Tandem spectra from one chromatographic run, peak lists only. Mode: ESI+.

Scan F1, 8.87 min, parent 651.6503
mz	rel. int.
59.063	14.4
264.267	10.4
265.271	8.3
292.299	5.7
293.304	5.3
310.311	2.6
593.594	6.4
615.623	7.6
633.637	74.9
651.648	100.0

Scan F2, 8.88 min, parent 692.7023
mz	rel. int.
289.253	2.9
309.327	12.7
310.310	21.7
327.336	15.1
341.305	3.5
369.335	18.1
593.597	100.0
657.578	16.5
675.589	5.9
692.701	41.4

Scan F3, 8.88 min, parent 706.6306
mz	rel. int.
184.074	28.4
339.291	7.8
355.319	11.8
405.334	6.6
407.352	13.2
607.617	7.7
647.562	8.0
671.596	77.1
689.601	22.5
706.625	100.0

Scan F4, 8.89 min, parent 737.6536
mz	rel. int.
59.062	8.9
264.267	9.7
292.300	4.1
632.633	38.6
638.645	8.8
650.638	16.2
702.568	3.9
702.592	3.9
720.594	4.9
737.653	100.0

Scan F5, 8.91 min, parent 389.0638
mz	rel. int.
116.968	28.3
134.979	4.7
152.989	2.0
195.036	100.0
371.054	18.9
389.065	6.3

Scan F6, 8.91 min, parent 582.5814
mz	rel. int.
281.296	2.8
282.280	7.7
298.311	11.0
299.306	3.6
309.327	3.6
310.311	8.0
311.294	11.9
327.336	3.6
565.564	51.2
582.582	100.0

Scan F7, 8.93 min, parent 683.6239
mz	rel. int.
59.063	22.8
383.315	39.2
384.318	64.5
409.329	45.8
410.333	59.4
411.346	22.2
578.518	100.0
648.604	23.7
665.659	29.1
673.635	61.4

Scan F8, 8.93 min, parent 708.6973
mz	rel. int.
59.063	24.2
264.269	1.8
409.331	27.1
437.363	4.1
575.501	2.9
603.534	13.4
621.637	1.4
632.632	9.3
650.642	2.1
708.694	100.0

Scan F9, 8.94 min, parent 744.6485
mz	rel. int.
197.080	13.5
339.292	12.0
367.321	9.6
371.332	4.2
421.364	9.6
445.365	9.2
603.535	19.2
709.615	30.8
727.620	53.9
744.643	100.0

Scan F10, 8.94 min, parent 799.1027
mz	rel. int.
184.074	2.8
217.018	54.0
411.046	100.0
587.056	2.8
605.074	25.0
657.565	2.1
799.101	11.6

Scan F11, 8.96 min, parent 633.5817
mz	rel. int.
252.268	9.9
253.271	7.2
264.268	100.0
265.272	74.9
282.278	15.5
283.281	10.2
293.303	3.0
369.393	3.5
603.630	9.6
615.624	34.0

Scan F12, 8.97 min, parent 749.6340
mz	rel. int.
252.268	2.1
264.269	23.7
282.280	3.6
602.623	2.5
614.624	9.4
632.633	100.0
650.642	32.7
689.534	2.1

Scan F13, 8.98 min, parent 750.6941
mz	rel. int.
100.112	9.0
264.269	16.0
265.272	10.0
603.625	2.5
615.627	8.7
632.633	16.3
633.635	100.0
650.646	4.6
651.648	28.0
709.381	5.0

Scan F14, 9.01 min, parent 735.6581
mz	rel. int.
59.062	29.0
184.072	60.6
185.077	9.6
435.351	4.5
438.365	4.0
464.371	2.9
574.484	3.1
602.516	4.9
636.654	6.7
735.655	100.0

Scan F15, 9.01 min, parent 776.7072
mz	rel. int.
100.113	22.1
184.073	38.5
293.304	3.5
582.585	6.1
659.652	28.0
677.663	8.1
677.694	3.7
716.554	3.8
716.572	3.7
776.709	100.0

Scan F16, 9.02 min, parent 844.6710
mz	rel. int.
116.968	5.3
184.074	100.0
185.077	9.3
195.036	81.2
632.635	4.4
703.661	2.7
786.601	23.8
826.730	5.3
842.029	3.2

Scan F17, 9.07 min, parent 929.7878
mz	rel. int.
59.063	3.8
630.550	0.7
735.571	3.1
844.703	1.1
869.603	1.0
871.440	0.9
871.693	1.3
871.726	0.6
902.471	1.2
929.785	100.0

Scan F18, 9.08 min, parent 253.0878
mz	rel. int.
59.063	41.1
88.938	2.5
114.951	3.1
116.968	73.1
134.979	5.6
152.990	2.9
195.036	100.0
253.090	10.6

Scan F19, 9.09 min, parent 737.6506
mz	rel. int.
59.063	64.3
178.999	12.5
184.074	19.1
185.079	12.8
264.270	25.4
431.286	19.5
632.632	74.7
702.577	100.0
702.637	16.6
720.596	48.2

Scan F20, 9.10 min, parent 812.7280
mz	rel. int.
184.073	86.5
521.455	66.2
523.473	100.0
549.486	48.2
551.501	26.3
627.534	16.4
752.642	6.1
777.688	12.2
795.702	20.5
812.718	65.0

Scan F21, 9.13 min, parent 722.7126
mz	rel. int.
59.063	7.9
395.319	3.2
423.350	100.0
451.378	8.4
575.500	3.8
603.535	41.7
646.650	3.2
687.619	14.3
705.619	8.5
722.710	62.5

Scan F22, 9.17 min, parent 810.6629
mz	rel. int.
184.072	44.3
465.393	12.2
523.470	35.4
537.450	100.0
551.501	31.8
565.482	60.4
577.521	6.2
616.581	18.8
751.525	9.7
793.688	7.3

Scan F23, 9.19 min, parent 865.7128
mz	rel. int.
547.470	9.1
548.475	16.3
549.488	5.8
550.490	11.4
574.492	7.3
575.501	20.2
576.506	39.5
830.730	34.8
848.740	9.6
865.722	100.0

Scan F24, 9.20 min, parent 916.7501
mz	rel. int.
575.504	25.9
593.514	7.1
599.505	18.0
601.518	22.4
603.535	6.6
627.535	12.2
629.543	4.3
821.474	7.5
881.756	100.0
899.770	15.7

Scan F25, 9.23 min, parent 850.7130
mz	rel. int.
549.487	6.5
551.430	19.9
553.448	5.3
563.501	6.3
575.502	64.9
577.517	12.0
579.459	20.7
815.708	7.5
833.690	9.7
850.718	100.0

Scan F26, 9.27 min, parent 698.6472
mz	rel. int.
313.273	9.9
314.279	14.9
315.274	7.5
407.370	9.6
423.381	5.2
424.387	14.6
425.385	26.3
663.617	90.0
681.619	16.9
698.639	100.0

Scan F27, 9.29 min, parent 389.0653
mz	rel. int.
116.968	30.7
134.979	4.4
195.036	100.0
371.055	16.5
389.066	5.1

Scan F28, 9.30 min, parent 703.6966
mz	rel. int.
124.998	0.8
184.073	23.4
195.035	3.7
397.359	0.6
509.299	0.9
640.632	2.3
680.622	12.7
680.672	1.9
703.689	100.0

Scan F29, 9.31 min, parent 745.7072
mz	rel. int.
88.076	31.7
184.074	1.9
195.036	4.0
443.312	2.6
603.572	1.4
604.536	13.6
630.541	1.4
685.425	0.7
745.705	100.0

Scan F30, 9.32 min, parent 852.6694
mz	rel. int.
116.968	4.8
195.036	100.0
535.470	6.5
549.488	4.8
561.488	4.1
563.502	17.4
577.521	6.0
817.726	4.4
835.738	3.9
852.676	34.3

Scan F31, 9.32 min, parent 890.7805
mz	rel. int.
549.487	25.3
573.487	40.1
575.502	39.5
591.497	55.7
601.517	36.4
603.532	63.2
619.527	13.5
855.740	90.6
873.750	15.1
890.775	100.0

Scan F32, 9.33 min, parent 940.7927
mz	rel. int.
575.502	8.9
577.514	6.9
603.535	11.0
617.511	6.6
623.503	9.9
627.534	6.1
641.511	6.4
905.756	61.9
923.774	8.6
940.791	100.0

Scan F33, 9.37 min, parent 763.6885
mz	rel. int.
184.074	50.0
466.397	34.1
491.410	51.4
492.413	100.0
494.428	34.2
519.440	45.4
520.444	99.3
546.460	29.9
548.475	56.7
681.624	59.3

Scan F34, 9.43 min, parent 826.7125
mz	rel. int.
441.321	4.2
525.413	3.6
537.489	8.2
551.502	85.0
553.443	40.6
565.519	5.3
575.503	2.5
808.737	4.0
809.686	9.7
826.706	100.0

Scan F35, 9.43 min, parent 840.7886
mz	rel. int.
313.273	2.9
521.454	2.9
549.486	71.4
551.502	100.0
566.482	3.5
567.491	6.2
577.517	2.2
579.526	3.1
805.727	9.2
823.734	13.7

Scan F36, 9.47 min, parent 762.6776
mz	rel. int.
184.073	17.4
463.377	11.4
491.410	35.4
493.424	100.0
517.424	11.9
519.439	32.2
521.453	17.7
545.453	22.4
547.472	7.6
603.528	7.0

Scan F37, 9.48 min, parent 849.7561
mz	rel. int.
549.485	25.6
550.482	7.3
575.501	18.5
576.504	8.5
577.518	41.0
590.519	10.4
750.729	24.0
767.601	6.0
831.743	8.4
849.748	100.0

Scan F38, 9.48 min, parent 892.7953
mz	rel. int.
575.503	100.0
577.518	34.2
592.501	10.4
593.505	14.8
601.518	32.5
603.534	81.0
605.542	6.7
857.757	86.0
875.765	19.7
892.790	73.5

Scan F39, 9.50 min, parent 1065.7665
mz	rel. int.
195.037	31.8
783.573	2.6
868.941	2.6
871.730	100.0
1065.761	66.6

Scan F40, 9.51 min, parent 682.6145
mz	rel. int.
161.134	7.6
297.247	11.2
365.323	22.5
367.334	29.1
369.352	50.2
383.331	100.0
609.385	6.4
665.460	13.4
665.590	20.8
682.613	37.5

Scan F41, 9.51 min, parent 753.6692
mz	rel. int.
59.063	8.5
124.080	0.5
133.097	0.5
189.163	1.0
418.965	1.9
476.353	1.0
480.420	0.5
521.444	1.6
559.515	20.3
753.666	100.0

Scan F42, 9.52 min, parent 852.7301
mz	rel. int.
537.487	4.2
551.437	4.0
551.506	8.1
553.448	11.9
563.506	10.7
565.506	8.2
577.519	59.6
579.486	31.8
835.712	8.5
852.739	100.0

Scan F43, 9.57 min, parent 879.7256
mz	rel. int.
577.520	32.1
578.521	63.9
579.498	52.5
580.497	100.0
592.522	23.6
603.533	26.4
604.537	61.9
605.512	33.0
606.516	65.2
862.745	24.5

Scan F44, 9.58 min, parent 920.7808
mz	rel. int.
575.504	3.6
602.522	4.8
603.534	100.0
604.538	6.6
605.540	8.4
620.533	5.9
621.538	9.1
631.558	5.5
885.786	40.3
903.794	16.6

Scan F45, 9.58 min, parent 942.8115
mz	rel. int.
195.035	15.6
575.502	7.1
603.534	22.9
619.524	9.7
625.517	8.1
627.531	10.0
643.526	8.0
907.771	67.8
925.782	8.8
942.806	100.0

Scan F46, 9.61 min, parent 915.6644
mz	rel. int.
195.037	28.8
534.487	25.0
577.524	26.1
591.497	81.9
592.499	100.0
615.499	32.8
616.500	56.8
628.537	52.8
880.736	30.7
898.751	79.1

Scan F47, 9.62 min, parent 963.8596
mz	rel. int.
217.020	3.1
602.514	2.6
630.547	1.5
641.516	1.4
645.566	2.2
769.632	37.5
912.817	1.8
946.731	1.6
946.816	1.7
963.855	100.0

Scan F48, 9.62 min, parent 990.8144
mz	rel. int.
339.289	5.2
627.533	18.7
629.544	4.1
645.492	4.9
645.541	5.5
649.523	4.0
796.652	17.7
955.775	11.8
973.783	9.6
990.816	100.0

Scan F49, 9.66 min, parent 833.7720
mz	rel. int.
59.062	3.5
184.073	2.2
309.279	2.3
534.487	100.0
536.510	3.1
560.503	3.0
562.519	7.2
816.740	76.7

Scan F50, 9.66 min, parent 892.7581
mz	rel. int.
575.502	30.5
577.517	83.2
591.496	13.2
592.501	22.1
593.509	48.0
603.533	100.0
605.543	20.4
619.528	28.1
857.755	22.9
875.765	25.0

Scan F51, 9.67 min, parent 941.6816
mz	rel. int.
195.036	100.0
577.518	36.3
578.523	49.1
596.474	29.0
603.530	26.5
604.538	34.7
642.517	35.6
906.758	47.3
924.766	69.2
941.676	43.4

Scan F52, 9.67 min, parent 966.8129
mz	rel. int.
603.534	12.2
619.527	9.3
625.517	5.0
627.535	4.7
643.525	3.6
651.534	3.4
667.528	7.7
931.771	12.8
949.784	10.2
966.803	100.0

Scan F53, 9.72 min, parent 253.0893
mz	rel. int.
59.063	43.9
88.938	2.7
114.952	2.8
116.968	75.1
134.978	6.5
152.989	2.9
195.037	100.0
253.090	10.3

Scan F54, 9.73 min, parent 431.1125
mz	rel. int.
116.968	19.5
134.978	3.0
195.036	78.3
237.084	100.0
431.114	7.9

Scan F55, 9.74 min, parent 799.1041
mz	rel. int.
217.018	59.4
393.037	3.2
411.047	100.0
587.065	4.0
605.077	33.9
799.110	17.7

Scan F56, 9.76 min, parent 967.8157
mz	rel. int.
195.036	58.7
311.251	8.2
603.537	4.4
604.543	8.5
621.486	58.2
622.489	100.0
695.500	7.4
696.508	18.0
932.777	8.8
950.744	19.9

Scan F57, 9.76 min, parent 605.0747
mz	rel. int.
217.018	100.0
411.047	85.7
605.078	9.6

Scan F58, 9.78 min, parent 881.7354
mz	rel. int.
59.062	3.7
579.466	6.0
580.465	11.4
582.479	4.9
605.548	11.7
606.552	31.2
608.533	5.4
796.650	3.1
864.741	4.3
881.746	100.0

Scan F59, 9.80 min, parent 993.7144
mz	rel. int.
116.968	6.1
195.036	100.0
629.556	3.5
630.552	5.4
647.503	9.8
648.505	19.0
696.507	2.5
971.705	2.7
976.752	4.7
976.799	2.5

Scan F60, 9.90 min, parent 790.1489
mz	rel. int.
184.073	54.7
185.077	17.0
517.429	24.0
519.439	19.6
521.456	100.0
547.470	38.0
605.559	13.7
649.497	8.7
649.519	9.8
773.658	12.5

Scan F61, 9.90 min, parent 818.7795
mz	rel. int.
311.259	6.2
519.439	67.1
521.456	33.7
547.469	100.0
549.486	10.7
573.487	20.8
575.500	68.9
601.518	15.8
603.533	10.7
801.696	16.1

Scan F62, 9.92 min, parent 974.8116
mz	rel. int.
100.113	5.0
603.532	3.3
605.543	1.6
629.551	2.8
631.567	2.0
656.555	1.1
657.575	6.2
939.837	11.1
957.839	1.4
974.826	100.0

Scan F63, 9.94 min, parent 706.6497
mz	rel. int.
184.073	100.0
203.179	8.0
217.195	9.2
257.226	7.8
259.243	17.1
271.243	8.7
327.302	9.1
369.357	7.8
409.381	69.1
706.645	69.8

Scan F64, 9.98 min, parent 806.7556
mz	rel. int.
507.440	77.9
521.457	43.3
535.471	100.0
547.473	39.2
549.487	14.5
561.488	32.6
563.503	25.0
575.503	48.5
589.519	20.8
603.534	12.0

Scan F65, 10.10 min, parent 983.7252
mz	rel. int.
195.036	92.0
635.502	12.5
636.504	26.0
637.518	57.4
638.521	100.0
789.612	33.5
825.696	33.0
901.715	29.2
925.725	47.3
966.758	17.4

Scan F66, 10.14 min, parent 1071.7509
mz	rel. int.
116.969	4.2
195.035	90.8
825.696	8.0
876.696	6.0
876.716	10.8
877.713	77.8
913.716	6.7
925.737	2.9
1027.716	6.8
1071.741	100.0

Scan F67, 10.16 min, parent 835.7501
mz	rel. int.
59.063	6.2
535.470	7.6
536.474	11.9
563.498	7.0
564.502	14.8
565.508	4.3
566.512	3.6
575.500	3.8
576.504	8.7
835.747	100.0

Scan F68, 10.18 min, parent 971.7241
mz	rel. int.
195.036	65.3
623.501	37.4
624.504	83.1
625.517	60.0
626.522	100.0
649.512	12.5
650.517	25.1
698.521	17.7
954.768	45.8
971.710	11.9

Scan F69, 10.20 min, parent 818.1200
mz	rel. int.
509.462	31.8
518.534	21.9
523.470	36.8
523.492	20.1
535.479	19.4
547.473	27.4
549.491	100.0
551.495	25.5
575.514	24.1
760.590	20.8

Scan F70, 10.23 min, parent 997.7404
mz	rel. int.
116.968	5.2
195.036	100.0
649.515	28.9
650.519	50.0
651.532	41.9
652.534	75.1
673.516	12.1
674.517	26.7
698.522	13.6
980.774	23.7

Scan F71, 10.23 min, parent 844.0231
mz	rel. int.
184.074	100.0
185.075	18.2
521.455	37.9
544.547	64.6
571.468	23.5
575.491	44.3
575.512	54.4
577.524	40.8
604.527	35.1
826.789	51.3

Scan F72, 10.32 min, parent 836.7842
mz	rel. int.
536.474	64.7
537.479	70.5
550.491	54.4
551.493	64.7
562.489	48.8
563.496	75.7
564.505	88.4
565.509	100.0
577.510	46.3
579.524	37.1

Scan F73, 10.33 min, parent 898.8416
mz	rel. int.
289.253	17.7
339.289	20.5
549.486	20.2
575.499	100.0
577.515	16.6
599.499	69.3
601.515	52.1
603.531	43.6
627.530	62.4
881.753	52.6

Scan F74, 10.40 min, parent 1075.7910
mz	rel. int.
116.969	5.4
195.036	100.0
880.747	6.9
881.745	25.3
1075.780	96.5

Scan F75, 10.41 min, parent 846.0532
mz	rel. int.
184.075	7.9
239.242	7.3
313.274	16.6
521.460	14.3
523.472	61.1
549.483	100.0
551.503	64.7
577.516	62.1
579.534	6.3
603.540	6.9

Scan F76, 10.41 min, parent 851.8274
mz	rel. int.
550.491	59.5
551.494	100.0
552.497	75.0
576.507	31.5
577.511	66.0
578.517	89.7
579.526	81.8
580.529	68.2
605.542	25.0
606.545	23.5

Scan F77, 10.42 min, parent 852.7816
mz	rel. int.
550.488	7.4
551.492	17.3
552.498	20.5
553.502	11.1
577.512	9.7
578.514	17.9
579.522	20.6
580.528	18.9
581.530	11.1
852.780	100.0

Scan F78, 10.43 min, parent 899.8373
mz	rel. int.
575.501	59.2
576.505	100.0
577.517	40.1
578.521	67.2
599.502	22.3
600.506	43.1
626.521	33.1
628.536	37.3
630.552	21.8
882.759	46.1

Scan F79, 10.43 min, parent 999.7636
mz	rel. int.
195.036	100.0
575.495	7.7
578.515	7.3
650.522	7.6
651.527	10.3
652.536	14.7
653.551	7.3
654.548	16.0
939.742	7.4
982.791	7.1

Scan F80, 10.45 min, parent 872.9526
mz	rel. int.
313.274	8.5
549.487	94.8
551.504	31.2
573.487	68.1
575.500	22.2
577.519	9.5
599.502	32.5
601.519	33.4
603.534	100.0
855.738	20.9

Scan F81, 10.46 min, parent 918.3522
mz	rel. int.
612.885	12.5
613.890	100.0
614.895	13.1
918.349	81.3

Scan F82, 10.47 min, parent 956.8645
mz	rel. int.
83.087	0.8
100.113	11.9
575.509	0.6
577.519	0.9
601.518	0.6
603.539	1.0
625.521	0.8
674.517	0.7
953.736	1.0
956.856	100.0

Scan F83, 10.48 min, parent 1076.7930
mz	rel. int.
195.036	79.0
196.039	8.2
701.532	5.4
881.758	24.5
882.756	59.5
906.752	11.1
918.763	9.3
957.758	6.2
1059.652	10.8
1076.784	100.0

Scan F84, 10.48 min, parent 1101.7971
mz	rel. int.
116.968	5.0
195.036	100.0
905.740	3.9
906.760	13.1
907.759	44.5
1041.689	2.4
1101.797	96.8

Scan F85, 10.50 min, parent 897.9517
mz	rel. int.
535.469	15.5
537.485	85.1
549.492	38.1
550.488	14.9
551.501	49.5
551.522	14.6
563.502	100.0
565.521	48.1
577.520	85.6
880.731	26.5

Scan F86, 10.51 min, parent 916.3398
mz	rel. int.
59.063	4.6
591.520	1.8
592.528	1.6
610.873	4.9
611.877	48.8
612.883	46.9
613.889	17.5
615.529	1.5
616.533	4.2
916.336	100.0

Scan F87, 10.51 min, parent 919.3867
mz	rel. int.
612.887	3.8
613.890	52.5
614.893	100.0
615.894	5.4

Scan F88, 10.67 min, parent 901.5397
mz	rel. int.
577.519	66.9
578.522	100.0
580.538	12.7
601.518	22.2
602.522	36.7
603.534	22.6
604.537	12.2
627.536	15.4
628.536	28.9
884.780	20.2

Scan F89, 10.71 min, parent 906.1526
mz	rel. int.
578.520	7.3
579.526	9.2
580.528	6.5
603.532	14.7
604.538	56.1
605.542	100.0
606.544	84.4
631.557	8.5
632.560	9.3
888.797	12.7

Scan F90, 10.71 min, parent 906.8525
mz	rel. int.
579.524	8.0
580.528	8.0
603.529	8.6
604.535	38.3
605.540	82.8
606.544	100.0
607.547	65.2
632.559	9.5
633.562	6.5
889.802	10.7

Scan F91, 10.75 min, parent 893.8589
mz	rel. int.
579.525	15.6
591.531	32.6
592.536	61.8
593.541	100.0
594.543	77.9
604.535	23.7
605.542	49.5
606.546	41.3
607.558	17.0
619.558	16.4

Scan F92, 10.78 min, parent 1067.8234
mz	rel. int.
116.967	5.8
195.035	100.0
655.567	3.0
681.581	5.6
705.595	3.9
879.812	2.4
985.811	13.8
985.849	2.4
1067.812	78.0

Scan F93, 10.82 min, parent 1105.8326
mz	rel. int.
116.968	5.3
195.035	100.0
878.810	3.1
909.801	5.0
910.781	15.3
911.789	64.6
935.794	2.0
960.775	2.5
1036.828	2.5
1105.826	99.1

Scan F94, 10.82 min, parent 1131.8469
mz	rel. int.
116.967	4.3
195.035	99.8
904.837	2.0
935.800	2.1
937.800	13.5
1131.845	100.0

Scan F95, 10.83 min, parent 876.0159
mz	rel. int.
575.499	66.6
576.507	100.0
577.521	14.2
578.523	23.3
601.511	7.6
602.531	13.1
603.522	7.4
603.540	21.8
604.537	66.4
858.758	16.7

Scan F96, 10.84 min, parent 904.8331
mz	rel. int.
265.252	8.6
577.514	45.5
603.529	81.5
605.543	100.0
606.953	7.9
607.159	9.9
607.539	8.3
631.561	43.0
887.802	22.5
904.823	49.6

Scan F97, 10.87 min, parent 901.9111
mz	rel. int.
576.502	13.6
577.520	38.4
578.522	76.7
601.521	44.3
602.522	100.0
603.535	41.4
604.538	59.3
628.535	17.2
630.557	21.0
884.773	25.0

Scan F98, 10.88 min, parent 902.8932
mz	rel. int.
577.517	4.6
579.533	14.5
601.514	5.1
603.533	100.0
605.547	2.7
629.549	6.2
885.783	5.5

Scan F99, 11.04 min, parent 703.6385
mz	rel. int.
184.074	28.2
195.038	4.2
215.187	2.4
287.277	2.3
335.297	4.4
367.342	2.6
369.352	22.7
417.386	5.1
509.300	4.0
703.636	100.0

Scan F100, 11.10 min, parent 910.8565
mz	rel. int.
579.534	5.2
580.528	3.1
606.548	6.3
607.557	17.8
608.558	22.2
609.564	20.5
610.573	11.8
611.581	6.8
636.583	4.2
910.856	100.0

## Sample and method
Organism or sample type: Homo sapiens
Strain: Huh-7
Material: cultured liver cells
Method: positive mode QTOF
Dataset: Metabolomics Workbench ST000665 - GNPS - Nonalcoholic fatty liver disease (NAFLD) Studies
